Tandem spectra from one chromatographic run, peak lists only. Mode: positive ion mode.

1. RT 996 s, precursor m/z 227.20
133.0391:194 139.1278:119 153.0742:59 165.1225:540 167.1662:69 169.1733:510 185.1883:42 195.2283:40 209.1415:999 210.1765:252

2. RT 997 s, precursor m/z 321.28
123.1028:91 137.0887:59 149.0771:85 163.1634:57 165.1300:74 181.0868:70 183.1068:75 191.2011:56 195.1807:61 209.1216:241 219.2159:62 221.2735:62 237.1716:108 245.2776:56 247.2420:62 261.2453:58 263.2808:147 265.2304:121 275.2462:105 285.2357:115 303.2253:999 304.2748:71

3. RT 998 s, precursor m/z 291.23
95.0850:20 109.1007:34 121.1006:19 123.1163:19 135.0800:12 135.1164:16 137.1318:11 147.1164:45 149.1319:18 163.1474:14 167.1423:12 181.1219:13 195.1377:22 235.1691:13 245.2256:68 255.2097:57 273.1849:13 273.2204:270 291.2306:999

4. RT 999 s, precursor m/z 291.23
147.1164:83 235.1333:46 245.2373:157 255.2057:140 273.1978:999

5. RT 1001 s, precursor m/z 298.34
239.2328:52 245.2953:47 262.2660:74 263.2777:152 270.2945:420 280.2645:999 281.2350:351

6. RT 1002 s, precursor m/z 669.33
255.2952:152 295.3234:508 339.9717:103 484.4673:71 556.6622:76 561.0312:117 569.4924:136 570.2665:102 581.3237:88 593.6447:92 595.5425:78 609.5660:94 611.3262:265 613.3305:240 621.4208:98 622.6470:116 624.3687:82 633.6069:115 639.3741:176 651.6160:445 652.4515:999 660.5421:87

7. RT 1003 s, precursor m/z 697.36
339.9731:81 355.2352:72 565.4459:126 577.5234:40 591.2736:547 592.4810:59 599.5070:142 610.6251:51 621.7471:47 624.7098:51 637.3643:68 639.3793:999 640.5894:41 671.5639:43 679.5755:230 680.4091:528 688.7812:211

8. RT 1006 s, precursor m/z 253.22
109.0778:107 111.1006:103 127.1372:84 137.1141:155 151.1700:169 165.1491:80 169.1928:79 179.2014:84 195.2044:48 197.2045:86 207.2521:320 211.1710:43 217.2417:123 235.2012:999

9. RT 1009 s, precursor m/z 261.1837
107.0592:59 135.1213:82 139.1386:116 149.0989:329 163.1947:79 175.0698:72 177.1139:645 187.2077:85 191.2231:562 201.0439:120 205.2096:236 215.1708:77 217.2047:147 233.2693:110 243.2445:999

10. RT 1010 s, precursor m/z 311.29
95.0647:229 97.1250:109 109.0910:505 111.1208:104 123.0933:341 125.1332:123 127.0763:157 137.0940:280 151.1367:999 165.1617:450 169.2174:92 177.1634:119 179.1801:255 191.1558:297 205.1898:176 219.1933:65 233.2851:251 251.2996:97 255.1579:99 267.2433:83 275.2317:822 293.2080:783

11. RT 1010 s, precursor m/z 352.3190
95.0849:286 97.1006:62 109.1007:237 121.1006:57 123.1164:198 135.1164:60 137.1321:105 141.1270:65 142.1586:114 149.1320:52 151.1476:56 161.1319:74 179.1423:44 195.1740:53 251.1995:46 289.2880:41 299.2729:55 307.2983:99 317.2827:218 335.2932:999 352.3209:200

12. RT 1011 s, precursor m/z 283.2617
93.0690:53 95.0849:378 97.1006:182 99.0799:58 107.0851:109 109.1007:367 111.1165:86 121.1007:156 123.1164:276 135.1165:149 137.1320:125 149.1321:154 151.1475:130 163.1475:126 165.1631:59 177.1636:85 191.1785:55 213.1267:58 227.0826:103 247.2410:74 265.2519:70 283.2621:999

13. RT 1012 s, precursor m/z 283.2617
99.1160:101 109.1160:76 123.1373:162 141.1398:96 149.1651:59 151.1458:115 165.1819:76 191.2114:68 239.2583:44 247.2424:541 265.2274:999

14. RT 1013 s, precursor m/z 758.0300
255.2347:125 281.3038:153 282.2542:98 340.0122:341 493.4308:47 503.2006:56 518.3498:71 565.4667:46 638.3351:52 646.7330:89 698.5209:46 713.4918:95 722.5366:228 723.5701:65 727.2033:58 739.5465:124 740.5850:999 741.6320:200

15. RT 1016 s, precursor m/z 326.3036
284.2939:162 298.3094:765 326.3045:999

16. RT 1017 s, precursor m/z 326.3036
183.0847:307 291.2788:53 298.2867:999 299.2823:41 308.3018:343 309.2692:267 326.3035:572

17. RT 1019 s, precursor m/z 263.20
95.0849:34 97.1006:32 107.0486:20 109.1006:39 123.1164:87 135.0800:170 137.1320:22 147.0800:50 149.0593:25 149.0956:81 151.0748:137 161.0956:81 163.1113:25 165.0905:118 175.1112:170 179.1061:87 189.1269:54 193.1219:23 207.1374:37 245.1894:45 245.2255:56 263.1996:999

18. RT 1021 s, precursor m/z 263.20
97.0854:54 109.1261:62 123.1355:178 135.0953:151 137.0799:78 149.1328:175 151.1819:102 161.1922:90 165.1833:119 175.1369:370 177.2114:66 179.1640:155 189.1789:104 193.1754:77 203.2275:44 205.2061:81 207.1635:120 217.2322:57 219.2364:46 235.1924:56 245.2650:999

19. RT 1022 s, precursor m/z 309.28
109.1129:140 149.1959:52 151.1606:124 163.1922:42 165.1470:79 197.1246:56 221.1159:46 233.2505:62 249.3091:59 251.2614:271 253.1900:120 263.2101:58 267.2682:42 273.2673:230 277.2794:87 291.2713:999

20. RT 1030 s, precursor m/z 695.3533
255.3161:81 411.2886:68 507.3258:53 519.3815:69 522.1537:60 565.4230:118 582.7787:53 599.2451:48 634.3345:49 635.5809:89 637.5399:171 648.4968:53 649.5803:51 651.7851:50 659.8882:59 660.6848:47 663.6281:59 676.9749:99 677.7455:402 678.4511:383 679.0621:53 686.8750:999

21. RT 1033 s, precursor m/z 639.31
151.0152:61 369.1812:145 433.1526:47 526.1824:72 527.1851:167 582.2439:201 583.2474:999 611.3243:208 639.3113:498

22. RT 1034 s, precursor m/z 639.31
582.3860:242 583.2562:999 611.3381:291 622.4019:48

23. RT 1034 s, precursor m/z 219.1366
107.0487:14 107.0851:12 121.1006:19 131.0849:13 135.0800:74 135.1164:25 141.0000:25 145.0646:17 147.0798:15 149.0593:93 149.0956:38 149.1320:27 163.0747:13 163.1475:27 173.0954:76 175.1113:23 177.0902:21 190.0984:15 191.1060:76 191.1430:13 201.1267:71 219.1372:999

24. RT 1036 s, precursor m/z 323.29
109.0877:87 123.1149:165 151.1757:59 163.1561:55 165.1168:57 177.1949:43 179.2044:44 191.1884:79 239.1479:66 263.2885:54 265.2590:114 267.2719:87 287.2831:214 305.2937:999 306.2714:53

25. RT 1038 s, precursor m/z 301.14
135.0384:44 137.1379:49 141.1820:46 149.0564:260 163.1745:43 189.1145:159 201.1192:44 203.1977:44 217.0975:999 227.1339:106 231.2319:96 240.2275:145 243.1200:121 245.2155:377 255.1989:95 259.3271:54 273.1731:101 282.3021:151 283.2287:785 284.2670:51

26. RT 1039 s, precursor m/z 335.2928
221.2221:41 273.2632:59 301.3305:342 318.3275:162 319.3003:999

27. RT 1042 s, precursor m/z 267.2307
95.0849:175 97.1005:87 109.1006:228 111.1162:71 113.0591:150 123.0798:65 123.1163:244 137.0956:74 137.1320:317 141.0905:92 151.1476:190 155.1060:76 165.1267:132 165.1633:86 179.1424:142 183.1373:276 191.1786:69 193.1577:74 221.2256:115 231.2101:110 249.2205:380 267.2308:999

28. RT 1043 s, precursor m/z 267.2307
95.1261:45 109.0984:81 111.1098:50 123.0828:108 137.1020:105 151.1424:83 165.1351:131 169.1105:68 179.1927:58 183.1432:182 193.1952:64 197.1258:63 209.2000:53 211.1400:85 221.2231:174 231.2397:157 249.2100:999

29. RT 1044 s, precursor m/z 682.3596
255.2309:999 337.0219:82 393.0848:158 469.1153:41 525.1781:322 581.2402:851 637.3024:118

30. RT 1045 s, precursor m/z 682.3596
255.2396:114 637.3894:999 664.6959:83 665.5320:760 673.7549:117

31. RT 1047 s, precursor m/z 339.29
265.3075:54 283.1599:999 293.2734:232 303.3054:56 321.2645:939 322.3682:58

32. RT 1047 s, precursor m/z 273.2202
95.0848:18 109.1007:29 121.1008:14 127.1113:26 135.0800:56 147.1164:135 149.0956:15 149.1320:20 159.1163:43 167.1426:29 189.1270:19 191.1424:16 199.1478:31 203.1421:22 213.1629:14 215.1789:15 217.1209:14 217.1582:54 229.1942:14 245.2256:28 255.2099:116 273.2204:999

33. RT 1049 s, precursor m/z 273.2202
127.1268:105 135.0859:164 147.1288:495 149.1214:98 159.1149:139 163.1683:51 167.1451:329 173.1511:113 177.1293:89 191.1921:45 199.1927:103 203.1953:68 215.1983:58 217.1828:205 229.2851:73 231.2923:57 245.2721:230 255.2311:999 273.2185:114

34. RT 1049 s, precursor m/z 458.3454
121.0642:745 133.0854:947 147.0795:132 163.1098:41 165.0905:865 177.1114:168 209.1166:413 227.1267:139 247.2049:335 271.1535:84 291.2308:453 315.1789:999 441.3221:63

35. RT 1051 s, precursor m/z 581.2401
147.1166:48 239.0463:56 337.0229:277 393.0854:425 469.1165:215 525.1790:971 581.2410:999

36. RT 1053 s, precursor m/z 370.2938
227.1122:791 310.3835:81 352.4299:701 353.2804:999

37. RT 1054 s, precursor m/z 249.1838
95.0849:15 109.1008:60 123.0799:16 123.1165:22 135.0800:119 137.1320:15 147.0801:39 149.0592:27 149.0957:48 151.0748:142 151.1470:11 161.0957:35 163.1114:29 165.0906:125 175.1112:113 177.1271:16 179.1062:47 189.1269:23 193.1216:58 231.1736:70 231.2095:14 249.1842:999

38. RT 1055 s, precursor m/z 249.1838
135.1187:200 151.0978:269 163.1903:73 177.1657:50 179.1482:186 189.1560:52 191.2245:103 193.2273:280 203.2000:50 207.2313:81 221.2720:43 231.2116:999

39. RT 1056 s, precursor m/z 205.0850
109.0940:154 135.0997:312 147.0630:47 149.0744:999 177.2066:66 187.1689:158

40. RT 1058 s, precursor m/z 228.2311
166.0939:103 170.1578:51 175.2125:330 186.1926:43 192.2026:43 210.2110:286 211.1399:999

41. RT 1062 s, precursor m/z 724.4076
171.2125:108 255.2897:999 256.2819:139 364.3811:122 497.4156:69 539.5630:93 566.5836:77 582.5091:79 628.2009:128 638.3957:135 661.5161:120 666.4974:87 672.2637:132 686.3196:94 689.5413:318 693.1203:85 694.4286:192 695.0450:135 705.7083:107 706.7458:291 707.5699:422 716.0007:289

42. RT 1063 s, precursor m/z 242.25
74.0870:72 129.0684:44 152.9259:44 171.1613:128 183.2186:44 185.1719:61 206.2443:172 207.2508:327 214.1851:47 224.1612:999 225.2314:416

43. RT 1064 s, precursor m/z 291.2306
95.0848:34 109.1007:69 121.1006:38 123.1164:34 135.1165:24 137.1320:23 147.1163:84 149.1322:30 151.1473:20 153.0904:25 153.1267:18 163.1473:24 167.1424:35 181.1220:20 195.1373:42 199.1474:19 203.1790:22 235.1688:27 245.2258:128 255.2099:98 273.2206:421 291.2309:999

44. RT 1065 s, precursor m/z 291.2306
147.1689:71 235.1231:60 245.2515:121 255.2308:137 273.2171:999

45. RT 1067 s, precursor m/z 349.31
95.1040:75 97.1017:126 109.0839:217 119.0307:66 123.1475:212 125.1440:116 133.0449:74 137.1209:123 149.1542:164 151.1472:135 163.1185:94 165.1423:87 179.1906:60 191.1872:189 205.1454:60 221.2554:60 227.1729:65 235.1972:101 291.2324:174 313.3556:129 321.3309:63 331.2560:999

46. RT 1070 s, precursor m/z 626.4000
341.1854:366 553.3294:161 609.3205:999

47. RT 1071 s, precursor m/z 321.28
123.1605:59 149.1091:87 163.1092:63 165.1779:50 177.1700:46 191.1127:71 193.1794:52 195.1983:88 205.1703:49 209.1411:932 219.1747:64 223.1559:69 237.2464:78 245.2777:45 247.2231:45 251.2133:80 263.2256:196 265.2004:117 275.2903:110 285.3332:127 303.2610:999 304.2431:80

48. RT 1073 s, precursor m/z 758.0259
339.9728:999 645.9434:48 646.7711:53 739.5800:52 740.5547:192 741.3145:115

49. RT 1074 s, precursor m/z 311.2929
95.1121:239 97.1152:99 109.1143:491 111.1339:122 123.1083:312 125.1164:129 127.0786:149 137.1459:224 149.1244:162 151.1532:999 165.1778:461 169.1583:87 177.1550:112 179.2111:226 191.1942:320 193.1645:96 205.1949:160 233.2178:222 251.1952:95 267.3024:88 275.2811:893 293.2703:798

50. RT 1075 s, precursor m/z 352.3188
95.0849:295 97.1006:65 109.1007:262 121.1007:66 123.1164:198 135.1166:58 137.1321:111 141.1269:76 142.1586:116 149.1319:55 151.1477:51 161.1319:66 195.1738:51 209.1532:44 251.2001:45 289.2885:42 299.2725:60 307.2988:90 317.2829:208 335.2933:999 352.3213:219

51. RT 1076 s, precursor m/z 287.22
109.1356:125 135.0778:280 149.1895:267 161.1642:74 163.0833:123 175.0617:81 177.1846:170 189.2035:150 191.2310:114 201.1799:83 203.1725:510 217.2002:254 227.2194:117 231.1022:374 231.7633:92 241.2406:81 243.2039:97 244.8793:61 251.2617:100 259.1940:83 269.2042:999 270.2558:171

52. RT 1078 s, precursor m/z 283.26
81.1086:43 95.0947:66 123.0916:101 149.1347:71 155.1384:56 163.2123:49 177.1872:67 181.1693:49 225.1964:49 227.1401:56 247.2688:431 265.2741:999 283.2584:115

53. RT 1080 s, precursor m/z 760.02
171.1614:81 184.0981:129 227.2393:119 281.2819:79 283.0910:53 340.1033:190 342.0386:214 547.3667:135 575.5806:96 593.4531:126 647.5970:161 675.4316:165 699.3973:136 701.4850:52 724.7424:60 725.5356:112 730.0227:744 741.7228:223 742.7457:468 743.5879:999 751.2441:272 752.0381:771

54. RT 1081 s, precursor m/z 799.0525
256.2622:243 459.3251:340 460.4368:132 581.4277:111 614.0490:105 659.2433:420 668.1054:171 711.6028:231 739.6059:290 741.6672:110 753.6289:411 754.5923:249 763.5792:246 764.6225:235 768.2933:161 780.6673:430 781.6583:999 782.6357:741 785.3415:116 787.1884:107 790.0781:150 790.7554:157

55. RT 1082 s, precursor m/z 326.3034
284.2939:144 298.3093:999 326.3045:243

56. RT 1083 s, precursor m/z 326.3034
183.0927:262 284.2763:96 291.3103:57 298.3419:999 308.2995:230 309.2534:224

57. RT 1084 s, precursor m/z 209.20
109.0740:53 123.1511:48 135.1464:53 139.1701:118 149.0356:595 153.1560:50 167.0217:381 173.0787:54 181.1443:45 191.0865:999

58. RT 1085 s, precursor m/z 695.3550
227.2175:79 283.2982:43 677.7550:218 678.5176:178 686.6850:999

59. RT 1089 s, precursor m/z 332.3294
91.0537:250 240.2679:397 332.3302:999

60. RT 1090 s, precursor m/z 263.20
95.0848:20 97.1006:24 109.1008:27 123.1163:56 135.0799:91 137.1318:12 147.0799:13 149.0594:10 149.0955:44 149.1320:13 151.0748:72 161.0956:46 163.1111:16 165.0905:61 175.1111:107 179.1061:42 189.1268:32 193.1216:13 207.1380:11 245.1893:33 245.2255:55 263.1996:999

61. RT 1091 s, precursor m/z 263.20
123.1316:116 135.0906:141 137.0736:73 149.0841:156 151.1935:142 161.1882:97 163.0883:125 165.1918:86 175.1178:281 177.1598:74 179.1320:146 189.1530:91 193.1653:64 205.2152:55 207.1559:60 221.2394:43 245.2784:999

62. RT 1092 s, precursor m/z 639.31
369.1813:97 393.0854:42 394.0886:73 395.0903:65 526.1821:136 527.1849:296 582.2439:214 583.2471:999 611.3243:87 639.3114:195

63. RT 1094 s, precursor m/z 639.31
582.5150:286 583.3057:999 611.3529:154

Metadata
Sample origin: Homo sapiens
Instrument: LTQ Orbitrap Velos
Study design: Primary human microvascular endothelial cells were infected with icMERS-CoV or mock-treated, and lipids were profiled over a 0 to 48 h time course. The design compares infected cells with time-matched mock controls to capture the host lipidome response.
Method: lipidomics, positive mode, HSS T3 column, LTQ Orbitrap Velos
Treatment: icMERS-CoV infection
Material: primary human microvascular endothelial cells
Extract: MPLEx chloroform phase (lipids)
Time: 0 h
Study: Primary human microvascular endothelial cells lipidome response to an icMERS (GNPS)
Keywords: omics, lipidomics, MERS-CoV
Repository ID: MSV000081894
